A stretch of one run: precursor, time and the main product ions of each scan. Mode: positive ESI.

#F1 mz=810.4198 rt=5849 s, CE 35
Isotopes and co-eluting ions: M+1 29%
1) 483.5292 (15%)
2) 500.4592 (36%)
3) 501.5195 (22%)
4) 540.5389 (18%)
5) 558.5168 (55%)
6) 612.5773 (52%)
7) 630.4431 (29%)
8) 671.4976 (15%)
9) 689.5413 (36%)
10) 717.3643 (34%)
11) 735.5643 (33%)
12) 748.5955 (25%)
13) 791.7639 (20%)
14) 792.5834 (100%)

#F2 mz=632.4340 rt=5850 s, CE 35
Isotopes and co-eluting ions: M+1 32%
1) 233.2332 (4%)
2) 244.2474 (5%)
3) 304.3705 (4%)
4) 314.2618 (5%)
5) 370.3577 (5%)
6) 386.4658 (7%)
7) 446.3677 (17%)
8) 471.5457 (6%)
9) 512.4848 (32%)
10) 529.7530 (5%)
11) 530.5804 (16%)
12) 531.5558 (5%)
13) 572.4847 (100%)
14) 590.5391 (12%)

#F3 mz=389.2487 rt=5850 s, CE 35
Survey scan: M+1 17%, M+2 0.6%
1) 217.1270 (9%)
2) 231.1547 (11%)
3) 244.1681 (15%)
4) 247.1850 (11%)
5) 249.1070 (10%)
6) 257.1244 (13%)
7) 259.2186 (50%)
8) 261.2232 (11%)
9) 273.0999 (6%)
10) 275.1538 (81%)
11) 276.1511 (23%)
12) 277.1714 (31%)
13) 287.2693 (16%)
14) 371.3655 (100%)

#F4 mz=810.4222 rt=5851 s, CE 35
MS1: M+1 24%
1) 483.4548 (12%)
2) 500.3974 (25%)
3) 501.4655 (22%)
4) 558.3619 (43%)
5) 568.5363 (13%)
6) 612.4422 (51%)
7) 630.5085 (22%)
8) 689.4490 (37%)
9) 717.5437 (27%)
10) 735.5066 (37%)
11) 748.6082 (25%)
12) 774.7034 (15%)
13) 791.7512 (19%)
14) 792.5903 (100%)

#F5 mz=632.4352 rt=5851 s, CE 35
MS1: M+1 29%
1) 243.9706 (7%)
2) 273.2793 (6%)
3) 286.3491 (5%)
4) 345.3984 (7%)
5) 357.2624 (5%)
6) 370.2706 (13%)
7) 388.2419 (7%)
8) 414.3452 (6%)
9) 446.4973 (22%)
10) 512.5726 (30%)
11) 530.5344 (14%)
12) 572.5063 (100%)
13) 590.5790 (13%)
14) 614.4145 (10%)

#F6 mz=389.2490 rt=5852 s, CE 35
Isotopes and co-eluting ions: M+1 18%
1) 231.1584 (11%)
2) 235.0544 (9%)
3) 244.1813 (17%)
4) 247.2478 (12%)
5) 249.2046 (9%)
6) 257.2044 (19%)
7) 259.2546 (59%)
8) 261.2404 (10%)
9) 273.1541 (9%)
10) 275.1010 (75%)
11) 276.1446 (27%)
12) 277.2236 (36%)
13) 287.2905 (20%)
14) 371.3405 (100%)

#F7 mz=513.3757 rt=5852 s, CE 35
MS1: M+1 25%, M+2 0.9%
1) 289.2065 (9%)
2) 327.0967 (11%)
3) 369.3896 (19%)
4) 383.2515 (10%)
5) 385.3458 (7%)
6) 387.3726 (17%)
7) 414.4064 (8%)
8) 429.4468 (19%)
9) 453.4362 (100%)
10) 471.3903 (62%)
11) 484.4096 (8%)
12) 485.5464 (13%)
13) 494.8709 (9%)
14) 495.5872 (9%)

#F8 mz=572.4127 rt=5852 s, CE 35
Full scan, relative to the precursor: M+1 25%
1) 372.2826 (5%)
2) 384.4029 (6%)
3) 406.3719 (11%)
4) 430.5148 (7%)
5) 444.4515 (20%)
6) 458.5283 (5%)
7) 489.4272 (5%)
8) 512.4977 (100%)
9) 513.4683 (8%)
10) 530.5092 (98%)
11) 531.5329 (16%)
12) 544.6147 (5%)
13) 553.8420 (14%)
14) 554.6172 (10%)

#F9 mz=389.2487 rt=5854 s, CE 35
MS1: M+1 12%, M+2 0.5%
1) 231.1385 (10%)
2) 235.2238 (7%)
3) 244.1874 (12%)
4) 247.1932 (12%)
5) 249.1821 (10%)
6) 257.2318 (12%)
7) 259.0907 (56%)
8) 261.2097 (12%)
9) 275.2461 (66%)
10) 276.1820 (23%)
11) 277.1829 (31%)
12) 287.2336 (15%)
13) 301.3090 (8%)
14) 371.2890 (100%)

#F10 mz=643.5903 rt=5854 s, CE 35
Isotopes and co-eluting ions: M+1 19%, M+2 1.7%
1) 203.1048 (12%)
2) 339.0092 (23%)
3) 397.1469 (8%)
4) 398.3018 (12%)
5) 443.3741 (9%)
6) 450.4868 (8%)
7) 483.4650 (17%)
8) 497.4772 (16%)
9) 531.2745 (8%)
10) 539.4866 (8%)
11) 583.5736 (12%)
12) 597.6810 (9%)
13) 620.1811 (11%)
14) 625.2430 (100%)

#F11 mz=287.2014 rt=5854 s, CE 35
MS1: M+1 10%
1) 142.9708 (4%)
2) 147.0305 (6%)
3) 161.1372 (7%)
4) 187.0295 (4%)
5) 188.9971 (100%)
6) 203.0882 (6%)
7) 245.1489 (40%)
8) 258.1880 (10%)
9) 259.2330 (5%)
10) 268.2557 (6%)
11) 269.2659 (4%)
12) 271.2934 (14%)
13) 272.2942 (4%)
14) 284.2026 (7%)

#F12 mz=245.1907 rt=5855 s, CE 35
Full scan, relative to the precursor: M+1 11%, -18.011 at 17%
1) 119.0296 (18%)
2) 129.0328 (17%)
3) 132.9900 (33%)
4) 143.0251 (27%)
5) 146.9246 (75%)
6) 157.0990 (18%)
7) 160.9878 (100%)
8) 171.1005 (23%)
9) 174.9935 (71%)
10) 185.0950 (16%)
11) 189.0869 (32%)
12) 203.2167 (27%)
13) 217.2227 (47%)
14) 227.1885 (59%)

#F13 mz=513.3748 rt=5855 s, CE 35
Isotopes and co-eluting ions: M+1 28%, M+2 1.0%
1) 327.2412 (26%)
2) 328.2758 (9%)
3) 355.0845 (9%)
4) 370.6904 (10%)
5) 385.1213 (9%)
6) 387.4126 (10%)
7) 413.1429 (14%)
8) 415.0139 (12%)
9) 453.4518 (100%)
10) 471.4957 (60%)
11) 484.5025 (15%)
12) 485.5607 (13%)
13) 495.2542 (29%)
14) 495.9656 (12%)

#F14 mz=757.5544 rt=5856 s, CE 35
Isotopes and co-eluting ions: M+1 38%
1) 251.0765 (11%)
2) 265.0161 (13%)
3) 281.1239 (100%)
4) 341.0786 (19%)
5) 429.0338 (22%)
6) 501.3605 (12%)
7) 502.9800 (28%)
8) 697.6780 (51%)
9) 698.8871 (14%)
10) 714.6425 (7%)
11) 715.5478 (30%)
12) 716.4443 (8%)
13) 722.6640 (7%)
14) 739.6533 (20%)

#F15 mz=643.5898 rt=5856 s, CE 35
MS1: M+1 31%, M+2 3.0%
1) 313.1453 (18%)
2) 349.3215 (20%)
3) 366.3491 (15%)
4) 391.2242 (33%)
5) 393.3577 (29%)
6) 400.2324 (15%)
7) 425.4731 (15%)
8) 441.1891 (30%)
9) 453.4145 (17%)
10) 469.2565 (16%)
11) 583.4297 (17%)
12) 597.3597 (19%)
13) 625.6761 (100%)
14) 626.3041 (15%)

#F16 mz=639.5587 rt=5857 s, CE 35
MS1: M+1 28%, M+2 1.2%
1) 205.0363 (9%)
2) 219.0891 (7%)
3) 275.1729 (5%)
4) 341.3687 (5%)
5) 369.3349 (10%)
6) 371.2439 (11%)
7) 387.2955 (26%)
8) 389.3345 (100%)
9) 398.3827 (15%)
10) 406.9728 (59%)
11) 428.0189 (6%)
12) 611.6786 (24%)
13) 621.4731 (78%)
14) 622.4310 (6%)

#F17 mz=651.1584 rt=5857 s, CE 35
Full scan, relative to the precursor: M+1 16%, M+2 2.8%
1) 271.0761 (100%)
2) 403.2242 (2%)
3) 433.1991 (5%)
4) 475.3145 (2%)
5) 501.3442 (1%)
6) 519.1821 (59%)
7) 565.2892 (7%)
8) 632.7742 (9%)
9) 633.6019 (2%)

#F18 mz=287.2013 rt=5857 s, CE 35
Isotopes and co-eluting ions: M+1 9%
1) 146.9799 (6%)
2) 161.0472 (8%)
3) 189.0230 (100%)
4) 201.1304 (4%)
5) 203.1553 (7%)
6) 227.2414 (3%)
7) 245.2639 (38%)
8) 258.3120 (8%)
9) 259.3026 (3%)
10) 268.2824 (5%)
11) 269.1588 (4%)
12) 271.2657 (10%)
13) 272.2480 (4%)
14) 284.2309 (5%)

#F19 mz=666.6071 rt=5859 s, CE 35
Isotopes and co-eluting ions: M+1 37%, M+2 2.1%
1) 327.1483 (38%)
2) 410.7770 (26%)
3) 477.2736 (24%)
4) 485.4356 (29%)
5) 515.1946 (28%)
6) 547.6743 (38%)
7) 556.6796 (29%)
8) 563.2634 (34%)
9) 605.5203 (28%)
10) 616.1639 (30%)
11) 620.1834 (40%)
12) 647.3163 (26%)
13) 648.2872 (100%)
14) 649.2983 (31%)

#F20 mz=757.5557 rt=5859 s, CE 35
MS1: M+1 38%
1) 249.0330 (17%)
2) 265.1938 (8%)
3) 281.1917 (100%)
4) 341.1455 (18%)
5) 355.2032 (13%)
6) 429.0089 (16%)
7) 497.6768 (17%)
8) 503.0668 (37%)
9) 697.5991 (7%)
10) 714.7900 (12%)
11) 715.6355 (7%)
12) 722.6996 (8%)
13) 739.8195 (22%)
14) 740.8301 (10%)

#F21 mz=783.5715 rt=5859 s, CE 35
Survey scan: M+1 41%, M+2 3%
1) 230.1888 (21%)
2) 501.2014 (27%)
3) 503.5427 (44%)
4) 522.4117 (23%)
5) 527.1561 (20%)
6) 531.5126 (29%)
7) 571.5703 (17%)
8) 643.6416 (94%)
9) 739.9385 (26%)
10) 748.3488 (29%)
11) 755.9805 (48%)
12) 766.3851 (100%)
13) 767.0743 (25%)
14) 775.6055 (18%)

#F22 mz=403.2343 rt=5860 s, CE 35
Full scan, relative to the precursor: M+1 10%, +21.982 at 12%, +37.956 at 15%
1) 135.0175 (4%)
2) 150.9792 (7%)
3) 151.9435 (6%)
4) 153.0433 (14%)
5) 220.9923 (6%)
6) 254.1735 (4%)
7) 272.9721 (8%)
8) 305.2431 (4%)
9) 328.9927 (100%)
10) 343.2954 (9%)
11) 357.3426 (4%)
12) 360.9265 (16%)
13) 385.3141 (24%)
14) 393.9582 (6%)

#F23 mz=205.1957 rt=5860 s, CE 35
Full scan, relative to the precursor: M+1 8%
1) 81.0032 (4%)
2) 92.9772 (2%)
3) 94.9447 (17%)
4) 107.0040 (6%)
5) 108.9640 (24%)
6) 111.0381 (1%)
7) 121.0699 (16%)
8) 123.0470 (10%)
9) 135.0772 (35%)
10) 137.0927 (1%)
11) 149.0098 (100%)
12) 163.0248 (10%)
13) 177.1515 (2%)

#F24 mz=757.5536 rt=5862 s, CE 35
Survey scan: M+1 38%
1) 249.2770 (4%)
2) 265.0853 (14%)
3) 281.1194 (100%)
4) 298.7867 (9%)
5) 325.2045 (5%)
6) 341.0977 (16%)
7) 355.0232 (11%)
8) 415.0705 (8%)
9) 429.1406 (21%)
10) 503.0495 (30%)
11) 562.4292 (4%)
12) 585.7755 (3%)
13) 739.5131 (10%)
14) 740.5844 (4%)

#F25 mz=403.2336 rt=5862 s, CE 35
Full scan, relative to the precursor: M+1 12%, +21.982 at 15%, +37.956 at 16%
1) 132.9988 (2%)
2) 136.9838 (1%)
3) 151.0459 (2%)
4) 151.8789 (1%)
5) 152.9450 (7%)
6) 269.0372 (7%)
7) 272.9361 (12%)
8) 327.1805 (1%)
9) 328.9154 (100%)
10) 357.3882 (2%)
11) 361.0111 (14%)
12) 372.0295 (1%)
13) 382.1418 (1%)
14) 385.3529 (9%)

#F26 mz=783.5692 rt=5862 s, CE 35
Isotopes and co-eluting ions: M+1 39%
1) 484.1636 (20%)
2) 503.4098 (17%)
3) 505.5084 (17%)
4) 555.2913 (20%)
5) 643.8442 (31%)
6) 666.7448 (17%)
7) 694.0140 (21%)
8) 708.4505 (23%)
9) 719.8101 (21%)
10) 723.3376 (26%)
11) 737.4489 (19%)
12) 739.9875 (17%)
13) 765.4830 (33%)
14) 766.6045 (100%)

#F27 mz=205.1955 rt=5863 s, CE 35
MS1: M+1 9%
1) 80.9528 (3%)
2) 92.9705 (1%)
3) 94.9211 (18%)
4) 96.9676 (1%)
5) 106.9252 (6%)
6) 108.9643 (23%)
7) 111.0023 (1%)
8) 121.0210 (14%)
9) 123.0316 (10%)
10) 135.1231 (35%)
11) 137.1137 (1%)
12) 149.0234 (100%)
13) 163.0176 (11%)
14) 177.0809 (2%)

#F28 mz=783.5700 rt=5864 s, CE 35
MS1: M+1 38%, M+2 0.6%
1) 331.2083 (9%)
2) 370.8299 (7%)
3) 503.7608 (7%)
4) 517.0084 (7%)
5) 519.3441 (8%)
6) 554.5381 (10%)
7) 575.5185 (9%)
8) 628.6871 (9%)
9) 659.9862 (8%)
10) 677.6479 (8%)
11) 708.7654 (10%)
12) 764.5540 (100%)
13) 765.4597 (77%)
14) 766.3900 (13%)

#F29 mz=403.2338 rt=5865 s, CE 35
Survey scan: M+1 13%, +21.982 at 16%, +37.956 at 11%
1) 135.0253 (5%)
2) 150.8479 (4%)
3) 152.8943 (13%)
4) 187.1627 (2%)
5) 235.2694 (2%)
6) 239.1801 (2%)
7) 249.2179 (2%)
8) 268.7848 (3%)
9) 272.9725 (14%)
10) 283.2715 (6%)
11) 329.0198 (100%)
12) 361.1320 (12%)
13) 375.3009 (7%)
14) 385.2827 (17%)

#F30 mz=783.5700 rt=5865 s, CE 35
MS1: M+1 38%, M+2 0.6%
1) 501.6113 (45%)
2) 503.5291 (33%)
3) 505.3707 (22%)
4) 521.5686 (24%)
5) 523.0806 (23%)
6) 583.4054 (26%)
7) 643.3794 (34%)
8) 656.3079 (48%)
9) 666.6506 (21%)
10) 701.5118 (26%)
11) 749.5471 (22%)
12) 765.5646 (84%)
13) 766.4727 (100%)
14) 767.2704 (23%)

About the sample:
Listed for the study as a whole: Petroselinum crispum, blank sample
Acquired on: LTQ-FT (Thermo Fisher Scientific)
Sample: treatment: cultivation shelf grown, 34S labeled; tissue: root; organism: Petroselinum crispum
Title: LC-MS analysis of parsley
